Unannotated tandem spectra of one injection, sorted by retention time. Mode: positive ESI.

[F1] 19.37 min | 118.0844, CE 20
tall, > 25 %: 118.086

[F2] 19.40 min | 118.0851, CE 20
tall, > 25 %: 118.085

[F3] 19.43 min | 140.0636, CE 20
tall, > 25 %: 83.021

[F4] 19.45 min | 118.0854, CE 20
tall, > 25 %: 118.086

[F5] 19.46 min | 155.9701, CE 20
tall, > 25 %: 98.976

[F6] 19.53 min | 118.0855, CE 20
tall, > 25 %: 118.085

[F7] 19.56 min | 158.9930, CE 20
tall, > 25 %: 98.976

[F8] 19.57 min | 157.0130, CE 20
tall, > 25 %: 98.975

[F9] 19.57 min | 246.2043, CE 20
tall, > 25 %: 246.207

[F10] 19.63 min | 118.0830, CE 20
tall, > 25 %: 118.085

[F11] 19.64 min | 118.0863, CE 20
tall, > 25 %: 118.086

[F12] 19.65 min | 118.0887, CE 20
tall, > 25 %: 118.087

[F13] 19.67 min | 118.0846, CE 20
tall, > 25 %: 118.086

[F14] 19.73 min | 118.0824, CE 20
tall, > 25 %: 118.086

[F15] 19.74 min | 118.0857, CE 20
tall, > 25 %: 118.085

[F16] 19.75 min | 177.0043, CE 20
tall, > 25 %: 118.085

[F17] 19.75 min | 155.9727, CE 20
tall, > 25 %: 98.976

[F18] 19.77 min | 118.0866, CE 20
tall, > 25 %: 118.085

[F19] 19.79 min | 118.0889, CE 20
tall, > 25 %: 118.085

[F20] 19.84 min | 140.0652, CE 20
tall, > 25 %: 83.022

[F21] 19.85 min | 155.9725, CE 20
tall, > 25 %: 98.976

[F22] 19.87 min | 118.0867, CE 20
tall, > 25 %: 118.085

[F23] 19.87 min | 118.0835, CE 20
tall, > 25 %: 118.087

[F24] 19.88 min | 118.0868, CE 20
tall, > 25 %: 118.086

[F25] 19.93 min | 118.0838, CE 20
tall, > 25 %: 118.086

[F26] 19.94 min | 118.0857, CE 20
tall, > 25 %: 118.085

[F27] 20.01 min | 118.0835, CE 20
tall, > 25 %: 118.086

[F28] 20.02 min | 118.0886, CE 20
tall, > 25 %: 118.085

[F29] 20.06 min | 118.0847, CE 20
tall, > 25 %: 118.086

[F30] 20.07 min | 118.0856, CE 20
tall, > 25 %: 118.086

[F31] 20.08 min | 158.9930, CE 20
tall, > 25 %: 98.976

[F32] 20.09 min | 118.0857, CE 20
tall, > 25 %: 118.086

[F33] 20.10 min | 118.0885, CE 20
tall, > 25 %: 118.086

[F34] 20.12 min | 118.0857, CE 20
tall, > 25 %: 118.086

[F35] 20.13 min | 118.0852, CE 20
tall, > 25 %: 118.086

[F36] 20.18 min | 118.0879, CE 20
tall, > 25 %: 118.086

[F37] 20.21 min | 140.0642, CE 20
tall, > 25 %: 83.021

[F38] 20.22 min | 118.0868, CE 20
tall, > 25 %: 118.086

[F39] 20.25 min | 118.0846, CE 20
tall, > 25 %: 118.085

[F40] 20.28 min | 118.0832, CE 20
tall, > 25 %: 118.086

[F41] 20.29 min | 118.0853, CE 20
tall, > 25 %: 118.085

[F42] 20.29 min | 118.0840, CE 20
tall, > 25 %: 118.086

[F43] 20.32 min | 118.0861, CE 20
tall, > 25 %: 118.085

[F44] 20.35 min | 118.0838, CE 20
tall, > 25 %: 118.086

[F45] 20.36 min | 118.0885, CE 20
tall, > 25 %: 118.086

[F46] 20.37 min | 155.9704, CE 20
tall, > 25 %: 98.975

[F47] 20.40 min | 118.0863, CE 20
tall, > 25 %: 118.085

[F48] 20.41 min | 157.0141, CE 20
tall, > 25 %: 98.976

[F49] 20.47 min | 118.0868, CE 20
tall, > 25 %: 118.085

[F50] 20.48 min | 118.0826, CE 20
tall, > 25 %: 118.086

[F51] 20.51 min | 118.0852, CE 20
tall, > 25 %: 118.085

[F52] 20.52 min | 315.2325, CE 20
tall, > 25 %: 315.235

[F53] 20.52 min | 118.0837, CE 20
tall, > 25 %: 118.085

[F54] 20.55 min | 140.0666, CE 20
tall, > 25 %: 83.022

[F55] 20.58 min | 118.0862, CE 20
tall, > 25 %: 118.086

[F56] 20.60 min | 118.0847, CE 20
tall, > 25 %: 118.086

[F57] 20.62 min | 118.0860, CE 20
tall, > 25 %: 118.085

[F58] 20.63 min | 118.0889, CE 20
tall, > 25 %: 118.086

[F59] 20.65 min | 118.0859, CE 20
tall, > 25 %: 118.085

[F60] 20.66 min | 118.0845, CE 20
tall, > 25 %: 118.086

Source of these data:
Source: Homo sapiens
Acquired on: Bruker Impact II QqTOF
Preparation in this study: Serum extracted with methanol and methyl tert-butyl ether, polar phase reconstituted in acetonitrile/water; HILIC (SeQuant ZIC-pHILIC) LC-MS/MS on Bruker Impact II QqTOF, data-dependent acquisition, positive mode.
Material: serum
Clinical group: compensated NAFLD-related cirrhosis
Method: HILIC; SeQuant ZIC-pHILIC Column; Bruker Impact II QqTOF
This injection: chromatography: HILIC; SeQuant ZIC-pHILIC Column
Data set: Cirrhosis-related metabolomics study
